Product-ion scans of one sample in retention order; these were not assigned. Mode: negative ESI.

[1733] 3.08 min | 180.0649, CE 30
| m/z | rel. int. |
|---|---|
| 72.0073 | 20 |
| 74.0229 | 3 |
| 92.9182 | 3 |
| 93.0327 | 18 |
| 103.9181 | 2 |
| 106.0403 | 3 |
| 119.0484 | 29 |
| 120.0519 | 2 |
| 134.0594 | 1 |
| 136.0751 | 2 |
| 136.9077 | 2 |
| 163.0383 | 62 |
| 164.0415 | 5 |
| 180.0649 | 100 |

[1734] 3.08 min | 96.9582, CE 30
| m/z | rel. int. |
|---|---|
| 78.9572 | 100 |
| 96.9582 | 53 |

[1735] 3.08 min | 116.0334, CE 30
| m/z | rel. int. |
|---|---|
| 73.0277 | 100 |
| 99.0069 | 10 |

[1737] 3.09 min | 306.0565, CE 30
| m/z | rel. int. |
|---|---|
| 61.9866 | 100 |
| 74.0228 | 7 |
| 78.9571 | 20 |
| 92.9271 | 12 |
| 96.9676 | 5 |
| 99.0544 | 2 |
| 111.0183 | 13 |
| 128.0333 | 21 |
| 143.0444 | 31 |
| 144.9439 | 2 |
| 160.0059 | 9 |
| 176.9938 | 6 |
| 179.0445 | 6 |
| 195.0048 | 18 |
| 210.0868 | 5 |
| 222.0066 | 7 |
| 254.0768 | 7 |
| 272.0875 | 12 |

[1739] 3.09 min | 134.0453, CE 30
| m/z | rel. int. |
|---|---|
| 65.0128 | 2 |
| 92.0235 | 78 |
| 107.0344 | 17 |
| 134.0453 | 100 |

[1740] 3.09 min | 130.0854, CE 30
| m/z | rel. int. |
|---|---|
| 57.0327 | 2 |
| 61.9865 | 3 |
| 69.0326 | 3 |
| 85.0276 | 2 |
| 85.0639 | 3 |
| 86.0593 | 5 |
| 87.0433 | 29 |
| 88.0385 | 100 |
| 89.0417 | 4 |
| 113.0224 | 4 |
| 130.0855 | 76 |

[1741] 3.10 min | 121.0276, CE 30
| m/z | rel. int. |
|---|---|
| 61.9866 | 2 |
| 66.0333 | 2 |
| 93.0327 | 1 |
| 94.0280 | 18 |
| 108.0198 | 1 |
| 121.0276 | 100 |

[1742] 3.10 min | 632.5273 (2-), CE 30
| m/z | rel. int. |
|---|---|
| 96.9677 | 6 |
| 158.9235 | 20 |
| 176.9342 | 9 |
| 272.9561 | 22 |
| 282.0372 | 20 |
| 300.0482 | 6 |
| 323.0276 | 8 |
| 362.0031 | 11 |
| 384.9827 | 39 |
| 402.9931 | 11 |
| 413.9069 | 10 |
| 415.9223 | 11 |
| 456.9126 | 32 |
| 474.9225 | 15 |
| 606.0717 | 96 |
| 607.0752 | 16 |
| 658.9834 | 100 |
| 659.9875 | 34 |

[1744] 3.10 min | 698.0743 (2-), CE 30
| m/z | rel. int. |
|---|---|
| 158.9235 | 9 |
| 176.9339 | 4 |
| 272.9561 | 10 |
| 282.0371 | 9 |
| 300.0474 | 4 |
| 323.0282 | 4 |
| 362.0031 | 5 |
| 384.9827 | 19 |
| 402.9947 | 6 |
| 415.9208 | 7 |
| 456.9120 | 9 |
| 458.9127 | 4 |
| 474.9228 | 4 |
| 606.0717 | 68 |
| 607.0754 | 13 |
| 658.9830 | 100 |
| 659.9857 | 28 |
| 661.9937 | 4 |

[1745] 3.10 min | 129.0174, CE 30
| m/z | rel. int. |
|---|---|
| 58.0280 | 2 |
| 61.9866 | 4 |
| 85.0276 | 11 |
| 86.0594 | 4 |
| 88.0385 | 100 |
| 101.0225 | 5 |
| 112.0386 | 3 |
| 129.0174 | 5 |

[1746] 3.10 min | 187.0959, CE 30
| m/z | rel. int. |
|---|---|
| 58.0282 | 7 |
| 59.0121 | 40 |
| 99.9239 | 10 |
| 100.0383 | 3 |
| 100.0749 | 17 |
| 102.0542 | 65 |
| 115.9188 | 8 |
| 116.9269 | 5 |
| 125.0953 | 49 |
| 126.0543 | 7 |
| 126.0988 | 3 |
| 128.0334 | 100 |
| 141.8662 | 14 |
| 144.0648 | 42 |
| 146.0440 | 12 |
| 159.8769 | 8 |
| 170.0441 | 33 |
| 187.0958 | 42 |

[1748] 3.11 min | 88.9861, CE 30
| m/z | rel. int. |
|---|---|
| 59.0118 | 3 |
| 60.9913 | 100 |
| 71.0119 | 22 |
| 71.0720 | 3 |
| 87.0067 | 13 |
| 88.9861 | 58 |

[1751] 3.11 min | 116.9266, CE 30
| m/z | rel. int. |
|---|---|
| 73.0277 | 100 |
| 74.0310 | 3 |
| 99.0069 | 10 |
| 116.9266 | 15 |

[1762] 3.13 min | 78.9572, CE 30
| m/z | rel. int. |
|---|---|
| 63.9606 | 3 |
| 69.1683 | 2 |
| 78.9572 | 100 |

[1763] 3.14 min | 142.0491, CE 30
| m/z | rel. int. |
|---|---|
| 69.0936 | 10 |
| 69.0974 | 12 |
| 99.0428 | 7 |
| 118.1238 | 5 |
| 121.1595 | 5 |
| 142.0491 | 100 |

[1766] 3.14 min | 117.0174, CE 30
| m/z | rel. int. |
|---|---|
| 73.0277 | 100 |
| 74.0311 | 3 |
| 99.0069 | 10 |
| 99.9238 | 3 |
| 117.0174 | 22 |

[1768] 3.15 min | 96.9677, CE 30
| m/z | rel. int. |
|---|---|
| 78.9572 | 100 |
| 96.9678 | 19 |

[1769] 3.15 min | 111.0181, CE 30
| m/z | rel. int. |
|---|---|
| 54.0181 | 1 |
| 67.0283 | 1 |
| 68.0123 | 1 |
| 70.0281 | 1 |
| 83.0483 | 1 |
| 104.9050 | 1 |
| 111.0181 | 100 |

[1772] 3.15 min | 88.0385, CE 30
| m/z | rel. int. |
|---|---|
| 59.0123 | 3 |
| 60.9914 | 100 |
| 63.9430 | 2 |
| 71.0120 | 12 |
| 88.0385 | 4 |

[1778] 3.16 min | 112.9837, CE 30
| m/z | rel. int. |
|---|---|
| 68.9939 | 100 |
| 69.0327 | 15 |
| 85.0277 | 15 |
| 112.9839 | 7 |

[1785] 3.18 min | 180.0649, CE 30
| m/z | rel. int. |
|---|---|
| 68.0737 | 3 |
| 72.0073 | 16 |
| 74.0229 | 3 |
| 92.9180 | 2 |
| 93.0327 | 14 |
| 103.9182 | 2 |
| 106.0404 | 2 |
| 107.0485 | 1 |
| 119.0483 | 26 |
| 120.0519 | 2 |
| 136.0747 | 2 |
| 136.9078 | 2 |
| 163.0383 | 60 |
| 164.0416 | 5 |
| 180.0649 | 100 |

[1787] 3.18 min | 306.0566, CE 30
| m/z | rel. int. |
|---|---|
| 61.9866 | 100 |
| 128.0334 | 5 |
| 143.0443 | 7 |
| 272.0890 | 2 |

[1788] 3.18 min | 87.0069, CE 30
| m/z | rel. int. |
|---|---|
| 61.3226 | 2 |
| 69.4005 | 2 |
| 70.1417 | 4 |
| 76.2925 | 2 |
| 76.9791 | 2 |
| 87.0069 | 100 |

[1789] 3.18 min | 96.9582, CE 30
| m/z | rel. int. |
|---|---|
| 78.9572 | 100 |
| 96.9582 | 49 |

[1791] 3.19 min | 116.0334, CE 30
| m/z | rel. int. |
|---|---|
| 73.0277 | 100 |
| 99.0069 | 9 |
| 99.9239 | 7 |

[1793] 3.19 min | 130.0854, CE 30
| m/z | rel. int. |
|---|---|
| 86.0593 | 2 |
| 87.0433 | 15 |
| 88.0385 | 100 |
| 89.0419 | 4 |
| 130.0855 | 50 |

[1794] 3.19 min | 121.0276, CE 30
| m/z | rel. int. |
|---|---|
| 61.9867 | 2 |
| 66.0331 | 1 |
| 93.0325 | 1 |
| 94.0280 | 17 |
| 108.0198 | 1 |
| 121.0276 | 100 |

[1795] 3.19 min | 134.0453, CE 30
| m/z | rel. int. |
|---|---|
| 65.0128 | 1 |
| 92.0235 | 60 |
| 107.0344 | 18 |
| 134.0453 | 100 |

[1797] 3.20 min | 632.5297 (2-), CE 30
| m/z | rel. int. |
|---|---|
| 96.9677 | 8 |
| 158.9235 | 22 |
| 272.9560 | 22 |
| 282.0373 | 21 |
| 326.0413 | 9 |
| 362.0033 | 11 |
| 384.9827 | 41 |
| 402.9929 | 14 |
| 413.9064 | 14 |
| 415.9186 | 11 |
| 456.9123 | 33 |
| 458.9134 | 15 |
| 474.9226 | 17 |
| 606.0717 | 100 |
| 607.0748 | 24 |
| 658.9835 | 84 |
| 659.9883 | 38 |
| 660.9879 | 9 |

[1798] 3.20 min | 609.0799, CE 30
| m/z | rel. int. |
|---|---|
| 78.9572 | 53 |
| 80.9615 | 9 |
| 96.9677 | 16 |
| 111.0180 | 9 |
| 158.9235 | 28 |
| 160.9280 | 11 |
| 176.9339 | 10 |
| 272.9560 | 17 |
| 274.9606 | 15 |
| 282.0377 | 10 |
| 283.0413 | 10 |
| 284.0431 | 12 |
| 285.0445 | 9 |
| 384.9829 | 10 |
| 385.9852 | 13 |
| 386.9874 | 19 |
| 387.9912 | 19 |
| 609.0794 | 100 |

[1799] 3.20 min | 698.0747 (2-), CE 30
| m/z | rel. int. |
|---|---|
| 158.9233 | 7 |
| 176.9342 | 4 |
| 272.9560 | 11 |
| 282.0372 | 10 |
| 323.0281 | 3 |
| 362.0032 | 6 |
| 384.9827 | 22 |
| 402.9936 | 6 |
| 415.9222 | 9 |
| 432.9263 | 4 |
| 456.9124 | 9 |
| 458.9111 | 3 |
| 474.9235 | 3 |
| 606.0715 | 65 |
| 607.0744 | 13 |
| 658.9831 | 100 |
| 659.9857 | 26 |
| 660.9868 | 4 |

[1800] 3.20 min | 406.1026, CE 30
| m/z | rel. int. |
|---|---|
| 71.0343 | 6 |
| 87.9185 | 7 |
| 87.9234 | 38 |
| 99.9237 | 7 |
| 103.9184 | 100 |
| 104.9262 | 8 |
| 105.9339 | 9 |
| 107.9496 | 9 |
| 123.9443 | 32 |
| 151.9395 | 10 |
| 192.8726 | 6 |
| 217.0030 | 12 |
| 406.1013 | 8 |

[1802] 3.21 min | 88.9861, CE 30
| m/z | rel. int. |
|---|---|
| 59.0060 | 4 |
| 60.9914 | 100 |
| 71.0121 | 8 |
| 87.0068 | 16 |
| 88.9863 | 60 |

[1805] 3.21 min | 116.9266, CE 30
| m/z | rel. int. |
|---|---|
| 73.0277 | 100 |
| 74.0230 | 3 |
| 74.0310 | 3 |
| 99.0069 | 10 |
| 99.9239 | 10 |
| 116.9267 | 68 |

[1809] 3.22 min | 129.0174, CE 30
| m/z | rel. int. |
|---|---|
| 61.9866 | 2 |
| 85.0276 | 6 |
| 86.0591 | 3 |
| 88.0385 | 100 |
| 101.0226 | 2 |
| 129.0178 | 3 |

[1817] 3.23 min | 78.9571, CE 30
| m/z | rel. int. |
|---|---|
| 63.9606 | 2 |
| 68.2591 | 3 |
| 78.9572 | 100 |

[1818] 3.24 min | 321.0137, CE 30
| m/z | rel. int. |
|---|---|
| 64.8821 | 20 |
| 78.9571 | 86 |
| 89.9868 | 19 |
| 96.9674 | 41 |
| 99.9237 | 30 |
| 103.9181 | 42 |
| 110.0230 | 53 |
| 111.0259 | 46 |
| 128.0331 | 100 |
| 185.0956 | 21 |
| 241.0533 | 28 |

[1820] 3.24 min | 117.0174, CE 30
| m/z | rel. int. |
|---|---|
| 73.0277 | 100 |
| 74.0231 | 4 |
| 74.0309 | 4 |
| 99.0069 | 10 |
| 99.9240 | 15 |
| 100.9240 | 2 |
| 117.0174 | 22 |

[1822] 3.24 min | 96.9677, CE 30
| m/z | rel. int. |
|---|---|
| 78.9572 | 100 |
| 96.9678 | 19 |

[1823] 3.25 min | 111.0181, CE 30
| m/z | rel. int. |
|---|---|
| 67.0172 | 1 |
| 67.0282 | 1 |
| 68.0121 | 1 |
| 70.0278 | 1 |
| 83.0484 | 1 |
| 111.0181 | 100 |

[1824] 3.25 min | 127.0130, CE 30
| m/z | rel. int. |
|---|---|
| 69.0955 | 25 |
| 82.0278 | 24 |
| 84.0435 | 10 |
| 85.0277 | 5 |
| 99.1309 | 5 |
| 127.0130 | 100 |

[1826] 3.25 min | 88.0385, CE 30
| m/z | rel. int. |
|---|---|
| 60.9913 | 100 |
| 66.0927 | 3 |
| 69.0004 | 3 |
| 71.0119 | 25 |
| 82.9045 | 3 |
| 88.0385 | 15 |

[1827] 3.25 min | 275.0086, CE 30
| m/z | rel. int. |
|---|---|
| 87.9235 | 4 |
| 99.9241 | 8 |
| 100.0021 | 4 |
| 102.9468 | 4 |
| 103.9184 | 21 |
| 106.9417 | 5 |
| 123.9445 | 3 |
| 128.0331 | 4 |
| 130.0854 | 5 |
| 185.0240 | 6 |
| 186.0206 | 100 |
| 203.0345 | 4 |
| 204.0319 | 10 |
| 230.0105 | 35 |
| 232.0266 | 11 |
| 247.0246 | 11 |
| 248.0214 | 60 |

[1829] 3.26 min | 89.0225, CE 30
| m/z | rel. int. |
|---|---|
| 60.9913 | 18 |
| 71.0121 | 1 |
| 87.0068 | 3 |
| 89.0225 | 100 |

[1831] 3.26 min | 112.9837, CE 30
| m/z | rel. int. |
|---|---|
| 68.9939 | 100 |
| 69.0328 | 17 |
| 84.9890 | 3 |
| 85.0278 | 13 |
| 112.9835 | 7 |

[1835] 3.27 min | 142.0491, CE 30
| m/z | rel. int. |
|---|---|
| 70.0457 | 10 |
| 72.0229 | 5 |
| 99.0432 | 10 |
| 110.9442 | 5 |
| 114.0538 | 6 |
| 142.0493 | 100 |

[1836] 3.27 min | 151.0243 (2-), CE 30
| m/z | rel. int. |
|---|---|
| 59.0119 | 1 |
| 66.0330 | 2 |
| 71.0119 | 2 |
| 71.0321 | 1 |
| 78.9839 | 2 |
| 89.0226 | 1 |
| 103.9181 | 1 |
| 106.9912 | 1 |
| 107.0484 | 3 |
| 108.0184 | 16 |
| 108.0434 | 4 |
| 109.0389 | 2 |
| 123.0434 | 2 |
| 124.0384 | 3 |
| 124.0610 | 2 |
| 126.0290 | 1 |
| 136.0148 | 4 |
| 151.0244 | 100 |

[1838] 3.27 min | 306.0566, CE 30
| m/z | rel. int. |
|---|---|
| 61.9866 | 100 |
| 143.0444 | 5 |

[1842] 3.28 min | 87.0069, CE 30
| m/z | rel. int. |
|---|---|
| 59.0122 | 3 |
| 68.0727 | 24 |
| 74.7948 | 2 |
| 87.0069 | 100 |

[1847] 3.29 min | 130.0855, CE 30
| m/z | rel. int. |
|---|---|
| 61.9867 | 2 |
| 86.0593 | 2 |
| 87.0433 | 12 |
| 88.0385 | 100 |
| 89.0417 | 4 |
| 130.0854 | 41 |

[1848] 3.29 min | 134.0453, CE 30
| m/z | rel. int. |
|---|---|
| 65.0126 | 1 |
| 92.0235 | 44 |
| 107.0344 | 17 |
| 134.0453 | 100 |

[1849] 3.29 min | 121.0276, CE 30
| m/z | rel. int. |
|---|---|
| 61.9865 | 2 |
| 66.0330 | 1 |
| 94.0280 | 19 |
| 108.0192 | 1 |
| 121.0276 | 100 |

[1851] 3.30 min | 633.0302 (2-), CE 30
| m/z | rel. int. |
|---|---|
| 158.9234 | 21 |
| 176.9342 | 9 |
| 272.9560 | 21 |
| 282.0369 | 22 |
| 326.0408 | 11 |
| 328.0568 | 11 |
| 362.0033 | 13 |
| 384.9828 | 41 |
| 402.9923 | 12 |
| 413.9068 | 12 |
| 415.9203 | 10 |
| 456.9121 | 36 |
| 458.9130 | 15 |
| 474.9231 | 17 |
| 606.0716 | 100 |
| 607.0743 | 23 |
| 658.9830 | 81 |
| 659.9879 | 39 |

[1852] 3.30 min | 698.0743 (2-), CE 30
| m/z | rel. int. |
|---|---|
| 158.9235 | 11 |
| 176.9346 | 4 |
| 272.9556 | 11 |
| 282.0374 | 9 |
| 323.0263 | 4 |
| 362.0039 | 6 |
| 384.9828 | 20 |
| 402.9928 | 6 |
| 414.9160 | 4 |
| 415.9203 | 7 |
| 456.9120 | 9 |
| 458.9125 | 5 |
| 474.9222 | 5 |
| 606.0718 | 67 |
| 607.0752 | 16 |
| 658.9832 | 100 |
| 659.9862 | 31 |
| 660.9878 | 5 |

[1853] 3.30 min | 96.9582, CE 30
| m/z | rel. int. |
|---|---|
| 78.9572 | 100 |
| 96.9582 | 45 |

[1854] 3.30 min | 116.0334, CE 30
| m/z | rel. int. |
|---|---|
| 59.0122 | 2 |
| 73.0277 | 100 |
| 74.0230 | 3 |
| 99.0069 | 10 |
| 99.9239 | 22 |
| 116.0334 | 5 |

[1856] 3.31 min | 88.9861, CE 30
| m/z | rel. int. |
|---|---|
| 60.9914 | 100 |
| 71.0120 | 23 |
| 87.0069 | 17 |
| 88.9862 | 64 |

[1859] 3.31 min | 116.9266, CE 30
| m/z | rel. int. |
|---|---|
| 72.0073 | 1 |
| 73.0277 | 62 |
| 74.0230 | 3 |
| 74.0310 | 2 |
| 99.0069 | 6 |
| 99.9239 | 13 |
| 100.9240 | 2 |
| 116.9267 | 100 |

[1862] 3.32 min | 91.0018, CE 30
| m/z | rel. int. |
|---|---|
| 60.9911 | 68 |
| 62.9957 | 100 |
| 65.0127 | 80 |
| 76.9847 | 42 |
| 77.0229 | 50 |

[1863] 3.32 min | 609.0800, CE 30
| m/z | rel. int. |
|---|---|
| 78.9572 | 55 |
| 96.9678 | 11 |
| 111.0178 | 10 |
| 158.9235 | 30 |
| 160.9279 | 10 |
| 176.9345 | 10 |
| 272.9560 | 16 |
| 273.9589 | 9 |
| 274.9605 | 13 |
| 282.0376 | 11 |
| 283.0413 | 10 |
| 284.0417 | 13 |
| 384.9833 | 10 |
| 385.9846 | 11 |
| 386.9877 | 21 |
| 387.9903 | 22 |
| 404.9985 | 9 |
| 609.0796 | 100 |

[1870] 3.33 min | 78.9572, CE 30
| m/z | rel. int. |
|---|---|
| 63.9606 | 2 |
| 69.3469 | 1 |
| 78.9572 | 100 |

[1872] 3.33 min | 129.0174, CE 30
| m/z | rel. int. |
|---|---|
| 85.0276 | 6 |
| 86.0594 | 3 |
| 88.0385 | 100 |
| 101.0224 | 2 |

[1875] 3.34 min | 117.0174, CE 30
| m/z | rel. int. |
|---|---|
| 59.0119 | 2 |
| 72.0074 | 4 |
| 73.0277 | 100 |
| 74.0229 | 7 |
| 74.0311 | 4 |
| 99.0069 | 10 |
| 99.9239 | 25 |
| 100.9240 | 3 |
| 117.0174 | 26 |

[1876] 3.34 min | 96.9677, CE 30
| m/z | rel. int. |
|---|---|
| 78.9572 | 100 |
| 96.9678 | 18 |

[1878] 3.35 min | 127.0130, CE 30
| m/z | rel. int. |
|---|---|
| 82.0280 | 28 |
| 84.0436 | 7 |
| 86.0228 | 7 |
| 127.0129 | 100 |

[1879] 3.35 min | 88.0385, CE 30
| m/z | rel. int. |
|---|---|
| 59.0120 | 4 |
| 60.9913 | 100 |
| 71.0121 | 16 |
| 88.0383 | 16 |

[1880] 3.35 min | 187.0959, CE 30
| m/z | rel. int. |
|---|---|
| 59.0122 | 9 |
| 61.9866 | 8 |
| 88.0385 | 7 |
| 97.0639 | 4 |
| 99.9239 | 27 |
| 102.0539 | 5 |
| 115.9188 | 17 |
| 116.9263 | 10 |
| 125.0953 | 100 |
| 125.8711 | 5 |
| 126.0987 | 8 |
| 128.0332 | 7 |
| 130.0488 | 10 |
| 141.8663 | 35 |
| 159.8769 | 21 |
| 169.0854 | 5 |
| 175.9401 | 5 |
| 187.0958 | 89 |

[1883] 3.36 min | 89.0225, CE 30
| m/z | rel. int. |
|---|---|
| 60.9913 | 17 |
| 68.9800 | 1 |
| 71.0120 | 3 |
| 89.0225 | 100 |

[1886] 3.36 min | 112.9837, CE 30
| m/z | rel. int. |
|---|---|
| 57.0326 | 2 |
| 68.9939 | 100 |
| 69.0328 | 19 |
| 71.0117 | 2 |
| 85.0276 | 16 |
| 112.9836 | 5 |

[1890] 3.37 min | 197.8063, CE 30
| m/z | rel. int. |
|---|---|
| 61.9864 | 7 |
| 74.0227 | 2 |
| 78.9569 | 2 |
| 88.0386 | 48 |
| 103.9184 | 41 |
| 122.8923 | 11 |
| 123.9001 | 10 |
| 130.0491 | 93 |
| 130.0852 | 10 |
| 141.9109 | 23 |
| 153.8983 | 7 |
| 154.9029 | 3 |
| 155.1056 | 3 |
| 160.8401 | 34 |
| 162.8373 | 90 |
| 169.9055 | 9 |
| 180.0649 | 3 |
| 197.8064 | 100 |

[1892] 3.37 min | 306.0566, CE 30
| m/z | rel. int. |
|---|---|
| 61.9866 | 100 |
| 143.0441 | 3 |

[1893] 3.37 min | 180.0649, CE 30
| m/z | rel. int. |
|---|---|
| 72.0073 | 18 |
| 74.0229 | 2 |
| 92.9181 | 2 |
| 93.0327 | 15 |
| 106.0405 | 3 |
| 107.0485 | 2 |
| 119.0484 | 29 |
| 120.0515 | 2 |
| 134.0592 | 1 |
| 136.0748 | 1 |
| 163.0383 | 61 |
| 164.0417 | 5 |
| 180.0649 | 100 |

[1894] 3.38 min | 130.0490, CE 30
| m/z | rel. int. |
|---|---|
| 87.0433 | 10 |
| 88.0385 | 100 |
| 89.0418 | 5 |
| 130.0490 | 10 |

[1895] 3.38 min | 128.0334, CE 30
| m/z | rel. int. |
|---|---|
| 82.0278 | 1 |
| 85.0277 | 12 |
| 86.0225 | 1 |
| 101.0225 | 3 |
| 128.0334 | 100 |

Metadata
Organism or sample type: Homo sapiens
Sample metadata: treatment: nicotinamide 10 mM for 6 h, then pyruvate deprivation; method: negative mode, HSS T3 reversed phase; material: colorectal cancer cells; strain: RKO; genotype: wild type (negative control shRNA); time: 72 h pyruvate deprivation
Title: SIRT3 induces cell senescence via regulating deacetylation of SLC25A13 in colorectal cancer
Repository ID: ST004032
